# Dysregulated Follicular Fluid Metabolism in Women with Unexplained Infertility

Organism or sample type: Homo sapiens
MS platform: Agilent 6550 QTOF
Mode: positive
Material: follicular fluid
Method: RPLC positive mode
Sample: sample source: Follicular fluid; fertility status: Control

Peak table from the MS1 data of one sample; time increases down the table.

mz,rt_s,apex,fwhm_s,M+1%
450.3211,454,3.6e3,35,-
336.3075,454,3.4e3,38,-
312.1577,454,2.8e3,79,-
116.1064,454,2.7e3,75,-
361.2324,454,2.6e3,81,-
371.2336,454,2.5e3,23,-
199.1674,454,2.2e3,60,-
223.2037,454,1.9e3,74,-
494.2798,454,1.9e3,15,-
217.1023,454,1.6e3,107,-
344.2222,454,1.4e3,26,-
235.2038,458,9.3e3,51,21
495.3769,458,6.6e3,31,38
332.2774,458,5.5e3,36,25
444.2484,458,5.1e3,35,34
345.2394,458,4.7e3,48,-
399.1907,458,4.4e3,31,-
416.2505,458,3.9e3,27,-
371.1973,458,3.9e3,35,-
494.3797,458,3.8e3,35,-
217.1934,458,3.7e3,82,-
291.2507,458,2.9e3,35,-
269.2079,458,2.6e3,104,-
283.2383,458,2.4e3,69,-
147.0785,458,1.8e3,137,-
476.2609,461,7.9e3,67,32
338.2277,461,7.0e3,36,-
247.2038,461,5.0e3,44,-
315.1547,461,3.0e3,25,-
259.1671,461,2.8e3,106,-
339.1674,461,2.4e3,25,-
312.2501,461,2.1e3,62,-
534.3061,461,1.8e3,40,-
420.2155,461,1.8e3,27,-
464.3690,461,1.7e3,31,-
239.1967,461,1.7e3,81,-
200.1997,461,1.6e3,31,-
335.2769,466,1.0e4,32,23
133.1001,466,6.6e3,128,-
293.1740,466,5.6e3,58,-
257.1880,466,5.5e3,84,-
455.3093,466,5.3e3,84,-
179.1416,466,5.1e3,69,-
457.2738,466,4.9e3,32,-
452.3192,466,4.4e3,28,-
311.2302,466,4.4e3,81,-
480.3502,466,3.7e3,40,-
386.0794,466,3.4e3,151,-
380.3328,466,3.4e3,28,-
435.2883,466,3.2e3,49,-
281.2628,466,2.9e3,32,-
430.3165,466,2.3e3,28,-
480.3970,466,2.2e3,84,-
294.2416,466,2.2e3,57,-
268.1527,466,2.1e3,116,-
383.2015,466,2.0e3,16,-
142.0726,466,1.9e3,33,-
173.0941,466,1.9e3,32,-
177.1627,466,1.8e3,55,-
536.3304,466,1.5e3,25,-
268.2615,470,8.1e3,45,-
293.2071,470,7.8e3,61,-
237.2197,470,4.1e3,80,-
341.3134,470,3.9e3,32,-
406.2755,470,3.7e3,37,-
110.0607,470,3.3e3,155,-
275.1978,470,2.7e3,129,-
225.2199,470,2.6e3,40,-
395.3603,470,2.1e3,21,-
153.0890,470,1.8e3,38,-
153.0686,470,1.7e3,29,-
296.2561,473,1.2e4,32,-
447.3069,473,6.8e3,42,41
152.0674,473,4.0e3,154,-
173.1311,473,3.4e3,104,-
447.2033,473,3.2e3,29,-
339.2387,473,2.7e3,28,-
492.2599,473,2.3e3,24,-
492.3638,473,2.2e3,55,-
137.1316,473,2.1e3,129,-
223.1323,473,1.9e3,42,-
398.3122,473,1.8e3,25,-
129.0983,473,1.8e3,33,-
585.3725,473,1.5e3,32,-
379.3017,479,7.5e3,30,25
301.2141,479,5.2e3,51,-
343.3288,479,4.4e3,50,-
401.2842,479,4.2e3,38,-
258.2774,479,3.9e3,41,-
255.2287,479,3.8e3,32,-
424.3584,479,3.3e3,46,-
296.2264,479,3.0e3,46,-
473.2508,479,2.8e3,24,-
457.3271,479,2.4e3,55,-
189.1257,479,1.9e3,85,-
313.1875,479,1.9e3,61,-
214.2513,479,1.8e3,32,-
179.0829,479,1.6e3,42,-
299.1995,479,1.5e3,50,-
445.2929,482,1.3e4,45,36
358.2910,482,7.3e3,87,25
456.3260,482,4.6e3,45,-
490.3509,482,4.5e3,60,-
286.2347,482,3.1e3,30,-
134.9686,482,3.1e3,307,-
195.1167,482,3.0e3,49,-
434.2707,482,2.8e3,108,-
189.0728,482,2.7e3,135,-
318.2963,482,2.6e3,54,-
257.2238,482,2.5e3,45,-
127.0730,482,2.2e3,129,-
139.0505,482,2.1e3,49,-
327.2487,482,2.0e3,60,-
363.2466,482,1.8e3,49,-
526.2972,482,1.7e3,17,-
194.1164,487,8.8e3,158,-
138.0540,487,8.1e3,161,-
311.1837,487,6.9e3,58,-
428.3225,487,4.8e3,60,-
317.2084,487,4.5e3,57,-
251.1984,487,4.5e3,69,-
269.1879,487,3.7e3,53,-
302.2200,487,3.3e3,33,-
355.2024,487,2.7e3,34,-
185.0648,487,2.7e3,140,-
405.2587,487,2.6e3,41,-
383.2781,487,2.5e3,26,-
294.1620,487,2.2e3,46,-
243.0998,487,2.2e3,129,-
390.2652,487,2.0e3,45,-
426.3199,487,1.8e3,20,-
396.3082,490,1.1e4,45,-
243.1735,490,1.1e4,37,23
298.2718,490,5.8e3,42,-
340.2820,490,5.2e3,49,-
440.3460,490,4.7e3,25,-
428.3294,490,4.4e3,40,-
150.1113,490,4.1e3,147,-
250.2151,490,3.7e3,28,-
283.0681,490,3.4e3,118,-
259.2036,490,3.3e3,58,-
135.0441,490,2.9e3,152,-
191.0132,490,2.5e3,415,-
459.2815,490,2.1e3,33,-
307.1885,490,2.0e3,17,-
205.1187,490,2.0e3,37,-
328.2820,490,1.9e3,41,-
314.2662,490,1.5e3,83,-
303.2298,496,8.4e3,42,-
132.9720,496,7.0e3,422,-
313.2153,496,4.5e3,49,-
444.3275,496,4.0e3,44,-
121.0637,496,3.5e3,144,-
356.2405,496,3.3e3,87,-
354.2975,496,3.3e3,46,-
163.1111,496,3.1e3,134,-
335.2176,496,3.0e3,106,-
366.2978,496,2.9e3,46,-
547.2147,496,2.2e3,40,-
267.2296,496,2.1e3,42,-
343.2221,496,2.1e3,26,-
590.3644,496,2.1e3,20,-
434.3299,496,1.8e3,42,-
371.0987,496,1.5e3,20,-
297.2387,499,1.0e4,26,23
472.3577,499,6.3e3,49,-
319.2235,499,5.3e3,54,-
462.3892,499,5.1e3,40,-
427.3003,499,4.5e3,28,-
315.1743,499,4.3e3,26,-
127.0995,499,4.2e3,76,-
490.2870,499,4.0e3,36,-
363.2173,499,3.9e3,28,-
261.2195,499,3.0e3,91,-
327.2287,499,2.9e3,61,-
352.2459,499,2.5e3,34,-
191.1052,499,2.4e3,22,-
352.3182,499,2.4e3,43,-
249.2188,499,2.3e3,53,-
353.2633,499,2.3e3,33,-
412.2956,499,2.3e3,33,-
402.3173,499,2.2e3,81,-
233.1514,499,2.2e3,129,-
284.1621,499,2.1e3,33,-
291.2296,499,2.0e3,70,-
392.2770,499,1.8e3,72,-
330.2507,499,1.7e3,25,-
261.0863,504,5.9e3,128,-
484.3789,504,4.9e3,28,-
467.3535,504,4.8e3,35,-
253.1928,504,4.7e3,101,-
449.2865,504,4.7e3,33,-
177.1258,504,4.7e3,43,-
360.2296,504,4.2e3,36,-
374.3220,504,4.2e3,60,-
433.3247,504,3.7e3,56,-
411.2875,504,3.7e3,37,-
309.2395,504,3.6e3,68,-
439.3165,504,3.2e3,20,-
369.2400,504,3.0e3,28,-
403.2303,504,2.9e3,33,-
424.3281,504,2.9e3,28,-
285.2195,504,2.8e3,54,-
149.0579,504,2.8e3,27,-
285.2390,504,2.6e3,16,-
307.2234,504,2.5e3,77,-
251.2344,504,2.4e3,20,-
381.3111,504,2.4e3,40,-
112.9988,504,2.4e3,148,-
350.3032,504,2.1e3,25,-
397.3076,507,1.3e4,44,-
117.0689,507,1.1e4,43,-
292.1633,507,7.6e3,79,-
448.2897,507,6.3e3,26,-
493.3107,507,5.7e3,32,-
272.2923,507,5.2e3,35,-
371.2547,507,4.6e3,39,-
311.2541,507,4.0e3,102,-
429.2613,507,3.7e3,32,-
384.3087,507,3.4e3,72,-
330.2974,507,3.2e3,52,-
375.2507,507,2.9e3,61,-
351.2479,507,2.5e3,49,-
492.3120,507,2.4e3,101,-
320.3129,507,2.3e3,22,-
282.2480,507,2.3e3,33,-
144.1003,507,2.2e3,144,-
401.2941,507,2.0e3,26,-
416.3260,512,8.3e3,44,-
471.3290,512,8.1e3,23,-
488.3505,512,7.9e3,23,-
452.3336,512,7.7e3,27,45
582.2461,512,7.6e3,27,-
458.3508,512,7.1e3,44,37
254.2462,512,6.9e3,57,-
359.1475,512,4.8e3,41,-
512.3318,512,4.7e3,43,-
388.3386,512,4.7e3,41,-
341.2662,512,4.4e3,30,-
299.2549,512,4.3e3,27,-
511.3810,512,4.0e3,22,-
400.3303,512,3.7e3,33,-
474.3566,512,3.7e3,35,-
332.3132,512,2.8e3,26,-
319.2824,512,2.8e3,26,-
372.2562,512,2.7e3,25,-
464.3683,512,2.4e3,19,-
219.2092,512,2.4e3,89,-
470.3415,512,2.3e3,33,-
441.3665,512,2.1e3,22,-
443.2782,515,1.2e4,27,31
364.3392,515,1.1e4,27,22
516.3037,515,1.1e4,34,35
550.2739,515,8.7e3,32,34
442.3487,515,8.4e3,32,-
363.3075,515,8.3e3,32,27
460.3745,515,7.8e3,39,33
728.2315,515,7.8e3,19,-
321.2384,515,7.8e3,52,28
726.2337,515,7.7e3,19,-
454.3496,515,7.2e3,22,47
500.3885,515,6.6e3,97,-
516.3842,515,6.1e3,37,-
489.3513,515,5.9e3,22,-
378.3545,515,5.4e3,34,-
524.2718,515,5.4e3,27,-
500.2727,515,4.5e3,24,-
504.4368,515,3.8e3,22,-
400.2794,515,3.8e3,23,-
355.2802,515,3.7e3,77,-
283.2616,515,3.7e3,26,-
386.3227,515,3.7e3,61,-
346.3275,515,3.1e3,15,-
324.2878,515,3.1e3,15,-
419.2749,515,3.1e3,18,-
581.2345,515,3.1e3,15,-
750.2337,515,2.6e3,14,-
430.3470,515,2.6e3,23,-
418.3100,515,2.4e3,23,-
348.2864,515,2.2e3,40,-
253.2506,515,2.2e3,22,-
476.3086,515,2.2e3,22,-
515.3540,519,1.1e4,29,-
399.3532,519,8.4e3,26,-
566.2714,519,7.6e3,27,38
337.2708,519,6.6e3,69,-
524.3894,519,6.5e3,22,39
609.2246,519,6.5e3,24,44
560.4079,519,5.8e3,29,-
537.3362,519,5.4e3,19,48
372.3460,519,4.8e3,21,-
299.3034,519,4.6e3,26,-
385.2934,519,4.4e3,29,-
323.2532,519,3.8e3,35,-
370.3287,519,3.4e3,73,-
572.4339,519,3.1e3,21,-
487.3240,519,3.0e3,24,-
555.4096,519,2.7e3,14,-
589.2986,519,2.2e3,14,-
444.3615,519,2.0e3,24,-
526.2904,522,1.1e4,31,-
600.2755,522,1.1e4,31,30
408.3647,522,1.1e4,31,30
526.4029,522,9.6e3,31,-
558.2909,522,8.6e3,33,28
368.2890,522,8.1e3,46,-
483.2449,522,6.2e3,36,-
486.3727,522,5.6e3,31,-
279.6454,522,5.1e3,33,-
407.3327,522,4.9e3,31,-
358.3285,522,4.8e3,26,-
594.2588,522,4.8e3,26,-
300.2874,522,4.7e3,34,-
581.3615,522,4.5e3,31,-
422.3785,522,4.3e3,28,-
704.2307,522,4.2e3,33,-
702.2328,522,4.1e3,26,-
624.2756,522,4.1e3,26,-
658.2338,522,3.2e3,16,-
619.2775,522,2.2e3,19,-
559.3800,526,1.2e4,26,-
452.3906,526,7.1e3,31,31
327.2967,526,7.0e3,38,-
509.3585,526,5.0e3,23,-
295.2607,526,4.9e3,79,-
502.3673,526,4.5e3,31,-
582.2914,526,4.2e3,34,-
530.4005,526,3.9e3,33,-
531.3453,526,3.8e3,23,-
551.3093,526,3.2e3,26,-
260.2355,526,2.9e3,34,-
507.2451,526,2.8e3,26,-
605.4275,526,2.2e3,16,-
527.3110,531,1.0e4,29,53
603.2884,531,9.8e3,44,43
508.3356,531,8.4e3,33,-
390.3547,531,7.7e3,33,-
526.3235,531,7.6e3,33,-
590.3174,531,7.2e3,38,50
539.3112,531,7.2e3,29,56
604.4322,531,5.7e3,23,-
585.2248,531,5.5e3,51,57
579.2857,531,5.0e3,47,-
798.9741,531,4.0e3,17,84
778.9852,531,3.8e3,27,88
643.2802,531,3.8e3,41,-
554.4230,531,3.4e3,23,-
564.3435,531,3.4e3,30,-
241.1788,531,2.7e3,34,-
291.6451,531,2.6e3,19,-
438.3748,531,2.4e3,21,-
790.9860,531,2.4e3,21,-
603.4058,533,1.1e4,26,-
269.2246,533,9.6e3,37,24
570.4189,533,8.8e3,17,31
774.9746,533,7.2e3,22,93
227.1989,533,6.8e3,52,-
786.9743,533,6.1e3,23,88
648.4566,533,5.4e3,16,-
553.3911,533,4.7e3,27,-
766.9845,533,4.5e3,19,75
451.3580,533,4.2e3,29,-
625.3874,533,3.8e3,27,-
466.4050,533,3.3e3,31,-
575.3737,533,3.0e3,19,-
473.3440,533,2.8e3,41,-
480.3055,538,1.2e4,27,29
267.6456,538,8.5e3,38,33
507.3236,538,5.4e3,37,-
512.4081,538,5.1e3,22,-
278.2455,538,4.7e3,34,-
529.3685,538,3.8e3,22,-
754.9850,538,3.7e3,18,99
669.4132,538,3.5e3,22,-
574.4237,538,3.1e3,18,-
290.2811,538,2.9e3,31,-
619.3998,538,2.5e3,15,-
762.9743,543,9.6e3,23,82
647.4318,543,9.2e3,27,-
540.3399,543,8.9e3,25,-
448.3565,543,7.7e3,27,-
536.3487,543,7.2e3,38,-
614.4439,543,7.1e3,23,35
999.6534,543,6.1e3,25,-
590.4209,543,5.6e3,29,34
692.4823,543,4.8e3,23,-
597.4172,543,4.4e3,23,-
367.2810,543,3.7e3,44,-
998.6530,543,2.3e3,23,-
438.2946,543,2.2e3,20,-
708.4839,545,1.3e4,26,40
691.4575,545,7.4e3,26,-
171.1368,545,7.0e3,29,-
658.4691,545,5.9e3,25,-
529.2040,545,3.7e3,66,-
736.5088,545,3.5e3,15,-
713.4387,545,2.6e3,15,-
281.2919,545,2.6e3,33,-
768.4908,545,2.3e3,18,-
420.3267,545,2.3e3,15,-
